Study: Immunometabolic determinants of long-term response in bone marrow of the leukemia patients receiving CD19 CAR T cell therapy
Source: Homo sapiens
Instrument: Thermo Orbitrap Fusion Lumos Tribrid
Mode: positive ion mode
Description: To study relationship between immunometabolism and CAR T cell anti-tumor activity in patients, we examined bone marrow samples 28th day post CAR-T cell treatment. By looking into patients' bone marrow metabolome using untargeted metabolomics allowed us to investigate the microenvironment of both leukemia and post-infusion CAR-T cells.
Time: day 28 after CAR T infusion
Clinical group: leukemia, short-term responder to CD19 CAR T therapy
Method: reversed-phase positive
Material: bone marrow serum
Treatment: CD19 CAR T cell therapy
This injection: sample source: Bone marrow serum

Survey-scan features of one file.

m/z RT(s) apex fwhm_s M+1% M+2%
144.9821 729 1.4e7 80 - -
708.5115 731 9.1e7 7 48 12
663.4540 731 8.9e7 6 47 12
680.4802 731 1.5e7 6 48 12
685.4355 731 8.3e6 5 46 11
607.3913 731 7.5e6 6 39 7
702.2137 733 1.2e7 3 67 47
122.0964 739 7.9e6 34 - -
338.3419 742 1.8e7 4 24 3
124.0869 742 5.6e7 2 7 -
537.5355 752 7.3e6 8 38 -
369.3516 758 8.8e6 10 29 -
124.0869 759 4.7e7 2 7 -
122.0964 775 1.0e7 7 9 -
247.1667 776 9.8e6 10 14 -
780.5520 777 1.3e7 7 44 -
808.5842 777 1.3e7 12 - -
806.5684 777 1.2e7 10 - -
117.9591 778 9.4e6 3 - -
131.5334 779 8.6e6 2 - -
190.9782 779 7.3e6 5 - -
184.9856 780 4.7e8 5 6 39
100.5098 780 2.6e8 3 - -
111.5191 780 1.4e8 2 13 2
143.9589 780 1.1e8 5 4 37
161.9695 780 3.2e7 5 - -
125.9722 780 2.0e7 3 - -
101.0115 780 1.6e7 6 - -
332.9163 780 1.3e7 5 - -
127.9677 780 9.3e6 3 - -
295.8821 780 8.1e6 5 - -
144.9887 780 7.7e6 4 - -
309.9005 780 7.2e6 4 - -
441.8159 780 6.9e6 6 - -
139.9879 780 8.3e8 5 4 40
111.0202 780 5.8e8 6 1 6
112.0179 780 2.4e8 6 - -
140.9956 780 1.3e8 5 5 41
115.9640 780 5.6e7 5 3 39
143.9808 780 4.6e7 5 - -
101.5086 780 3.9e7 4 - -
291.8900 780 3.6e7 5 - -
100.0134 780 3.5e7 3 - -
165.9909 780 3.4e7 6 6 34
116.9718 780 3.2e7 3 - -
207.0175 780 3.0e7 6 8 36
188.9786 780 2.2e7 5 - -
166.9888 780 2.2e7 6 - -
310.8983 780 1.9e7 6 - -
156.9906 780 1.8e7 7 9 38
335.9099 780 1.7e7 4 - -
100.9566 780 1.6e7 4 - -
131.5335 780 1.5e7 3 - -
163.9650 780 1.2e7 4 - -
102.5084 780 1.1e7 5 - -
101.0100 780 1.1e7 5 - -
145.9805 780 1.1e7 5 - -
108.5175 780 8.5e6 6 - -
100.0151 780 7.2e6 4 - -
312.8937 780 7.1e6 6 - -
112.5179 780 7.0e6 5 - -
100.5099 781 2.8e8 5 - -
140.9857 781 2.2e8 6 6 23
292.8878 781 1.1e8 6 - -
116.9619 781 9.7e7 6 2 14
293.8856 781 9.4e7 6 - -
157.9885 781 6.5e7 6 5 -
111.5217 781 5.3e7 5 - -
333.9142 781 4.7e7 6 - -
294.8832 781 3.9e7 6 - -
100.9669 781 2.7e7 4 - -
162.9674 781 2.2e7 6 - -
208.0153 781 1.3e7 7 - -
185.9835 781 2.1e8 7 5 -
334.9120 781 1.5e8 6 - -
144.9568 781 1.4e8 6 3 2
311.8962 781 3.2e7 5 - -
413.8215 781 7.5e6 6 - -
111.5192 782 1.9e8 6 - -
112.0204 782 1.8e7 7 - -
100.0112 783 5.5e8 6 0 -
264.1595 784 6.9e7 6 18 -
125.9862 785 1.1e7 2 - -
349.1077 786 1.4e7 7 56 -
348.6083 786 1.3e7 7 - -
167.0128 787 6.8e6 5 - -
297.6462 787 6.3e7 8 39 -
297.1469 787 4.0e7 8 - -
267.6470 787 2.7e7 7 30 -
599.2637 787 1.1e7 9 45 12
760.5765 787 8.7e6 13 - -
102.0338 787 8.1e6 4 - -
276.6523 788 7.8e6 8 49 -
782.5690 789 2.7e7 13 - -
553.2587 789 1.7e7 7 43 -
552.7591 789 9.5e6 6 - -
478.3291 789 8.7e6 11 - -
785.5874 789 7.5e6 13 - -
306.1523 789 2.0e7 7 33 -
515.3132 789 1.5e7 7 53 -
